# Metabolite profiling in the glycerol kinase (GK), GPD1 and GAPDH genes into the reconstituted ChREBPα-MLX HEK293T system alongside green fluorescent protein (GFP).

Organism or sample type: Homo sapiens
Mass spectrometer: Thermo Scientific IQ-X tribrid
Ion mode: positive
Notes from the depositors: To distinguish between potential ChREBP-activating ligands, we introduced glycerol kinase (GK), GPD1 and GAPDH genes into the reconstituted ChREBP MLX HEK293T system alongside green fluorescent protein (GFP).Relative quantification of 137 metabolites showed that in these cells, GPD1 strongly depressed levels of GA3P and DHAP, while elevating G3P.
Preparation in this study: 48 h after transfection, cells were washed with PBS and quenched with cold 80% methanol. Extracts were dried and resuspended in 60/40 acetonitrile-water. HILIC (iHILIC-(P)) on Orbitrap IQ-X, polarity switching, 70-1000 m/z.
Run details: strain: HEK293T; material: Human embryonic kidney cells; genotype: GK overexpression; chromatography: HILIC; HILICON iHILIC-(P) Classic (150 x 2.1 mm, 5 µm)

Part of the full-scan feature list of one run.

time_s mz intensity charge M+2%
906 226.911 6.3e4 - -
906 790.681 6.2e4 - -
906 452.816 5.9e4 - -
906 332.896 5.7e4 - -
906 874.662 5.7e4 - -
906 748.778 5.1e4 - -
906 854.743 4.9e4 - -
907 600.734 3.5e5 - -
907 456.813 2.6e5 - -
907 228.910 2.3e5 - -
907 540.796 1.8e5 - -
907 684.716 1.8e5 - -
907 578.752 1.7e5 - -
907 518.813 1.5e5 - -
907 662.734 1.4e5 - -
907 706.698 1.4e5 - -
907 640.726 1.2e5 - -
907 558.832 1.1e5 - -
907 746.717 1.1e5 - -
907 768.698 9.5e4 - -
907 580.814 9.3e4 - -
907 724.734 9.2e4 - -
907 79.990 8.3e4 - -
907 602.732 8.0e4 - -
907 830.699 7.6e4 - -
907 852.680 7.1e4 - -
907 806.655 5.8e4 - -
907 786.734 5.5e4 - -
907 828.636 5.4e4 - -
907 160.892 5.0e4 - -
907 458.812 4.4e4 - -
907 290.910 3.6e4 - -
907 642.725 3.5e4 - -
909 534.762 3.8e5 - -
909 434.831 2.7e5 - -
909 616.708 2.7e5 - -
909 328.867 2.4e5 - -
909 472.787 2.3e5 - -
909 496.832 1.7e5 - -
909 122.946 1.5e5 - -
909 594.726 1.3e5 - -
909 678.708 1.3e5 - -
909 700.690 1.3e5 - -
909 534.788 1.2e5 - -
909 640.753 1.2e5 - -
909 702.752 1.2e5 - -
909 596.788 1.2e5 - -
909 556.770 1.1e5 - -
909 722.672 1.1e5 - -
909 618.770 1.0e5 - -
909 762.691 1.0e5 - -
909 716.664 9.9e4 - -
909 284.877 9.4e4 - -
909 656.726 9.3e4 - -
909 680.770 9.2e4 - -
909 536.760 9.0e4 - -
909 784.673 9.0e4 - -
909 718.726 8.4e4 - -
909 346.852 8.3e4 - -
909 656.699 7.8e4 - -
909 740.708 7.7e4 - -
909 552.734 7.6e4 - -
909 618.706 7.6e4 - -
909 846.672 6.3e4 - -
909 868.655 6.2e4 - -
909 474.786 6.2e4 - -
909 800.646 5.5e4 - -
909 348.870 4.7e4 - -
909 886.685 4.7e4 - -
909 680.707 4.3e4 - -
909 884.629 4.2e4 - -
909 696.681 4.0e4 - -
909 702.689 4.0e4 - -
909 580.750 3.9e4 - -
909 902.661 3.7e4 - -
910 510.743 5.1e5 - -
910 444.771 4.9e5 - -
910 366.823 4.4e5 - -
910 240.887 3.2e5 - -
910 80.954 2.7e5 - -
910 550.736 2.4e5 - -
910 450.805 2.3e5 - -
910 488.761 2.0e5 - -
910 244.884 1.9e5 - -
910 632.682 1.6e5 - -
910 512.806 1.4e5 - -
910 512.742 1.4e5 - -
910 446.770 1.3e5 - -
910 610.699 1.2e5 - -
910 574.806 1.1e5 - -
910 694.682 9.8e4 - -
910 368.821 9.8e4 - -
910 428.824 9.7e4 - -
910 612.762 9.6e4 - -
910 634.744 9.4e4 - -
910 734.700 8.2e4 - -
910 572.743 7.8e4 - -
910 732.637 7.7e4 - -
910 550.762 7.6e4 - -
910 672.700 7.3e4 - -
910 634.680 6.8e4 - -
910 738.646 6.5e4 - -
910 756.682 6.4e4 - -
910 778.665 6.4e4 - -
910 568.708 6.3e4 - -
910 490.760 5.9e4 - -
910 696.744 5.5e4 - -
910 78.957 5.3e4 - -
910 794.638 5.2e4 - -
910 754.620 5.1e4 - -
910 242.885 4.9e4 - -
910 834.656 4.9e4 - -
910 862.646 3.6e4 - -
912 404.779 6.3e5 1 27
912 526.717 3.2e5 - -
912 460.745 2.8e5 - -
912 344.841 2.0e5 - -
912 466.779 1.9e5 - -
912 566.710 1.5e5 - -
912 504.735 1.5e5 - -
912 528.780 1.1e5 - -
912 648.656 1.1e5 - -
912 528.716 1.1e5 - -
912 590.780 9.9e4 - -
912 462.744 9.7e4 - -
912 582.684 8.8e4 - -
912 626.674 8.1e4 - -
912 710.656 7.9e4 - -
912 566.736 7.6e4 - -
912 588.718 6.8e4 - -
912 164.898 6.7e4 - -
912 712.718 6.6e4 - -
912 650.718 6.6e4 - -
912 750.674 6.3e4 - -
912 726.630 5.4e4 - -
912 468.778 5.2e4 - -
912 772.656 5.0e4 - -
912 506.733 4.8e4 - -
912 346.839 4.7e4 - -
912 286.836 4.7e4 - -
912 612.698 4.6e4 - -
912 748.612 4.2e4 - -
912 650.654 4.1e4 - -
912 788.630 4.1e4 - -
912 810.612 4.1e4 - -
912 832.594 3.7e4 - -
912 630.735 3.7e4 - -
912 628.672 3.7e4 - -
912 666.628 3.6e4 - -
912 94.926 3.5e4 - -
913 260.858 4.5e5 - -
913 382.797 3.7e5 - -
913 420.753 3.3e5 - -
913 542.691 2.1e5 - -
913 482.753 1.4e5 - -
913 422.751 1.2e5 - -
913 444.798 1.1e5 - -
913 520.709 1.1e5 - -
913 384.795 1.1e5 - -
913 160.894 1.0e5 - -
913 544.754 1.0e5 - -
913 628.736 9.3e4 - -
913 544.689 9.2e4 - -
913 160.895 7.4e4 - -
913 644.710 7.2e4 - -
913 766.648 6.4e4 - -
913 642.647 5.9e4 - -
913 664.629 5.7e4 - -
913 484.751 5.7e4 - -
913 728.692 5.2e4 - -
913 666.691 5.2e4 - -
913 688.674 4.9e4 - -
913 604.692 4.9e4 - -
913 522.707 4.8e4 - -
913 256.861 4.5e4 - -
913 322.858 4.5e4 - -
913 220.864 3.9e4 - -
913 98.926 3.7e4 - -
913 608.753 3.6e4 - -
913 850.630 3.5e4 - -
915 354.781 5.4e5 - -
915 276.832 4.2e5 - -
915 398.771 2.2e5 - -
915 138.920 2.1e5 - -
915 356.779 1.8e5 - -
915 360.815 1.6e5 - -
915 476.719 1.4e5 - -
915 436.727 1.4e5 - -
915 180.872 1.3e5 - -
915 558.665 1.2e5 - -
915 278.830 1.1e5 - -
915 460.771 9.8e4 - -
915 262.856 9.8e4 - -
915 400.769 8.6e4 - -
915 606.754 8.5e4 - -
915 498.727 8.0e4 - -
915 560.728 8.0e4 - -
915 660.684 7.2e4 - -
915 582.710 7.0e4 - -
915 478.717 6.4e4 - -
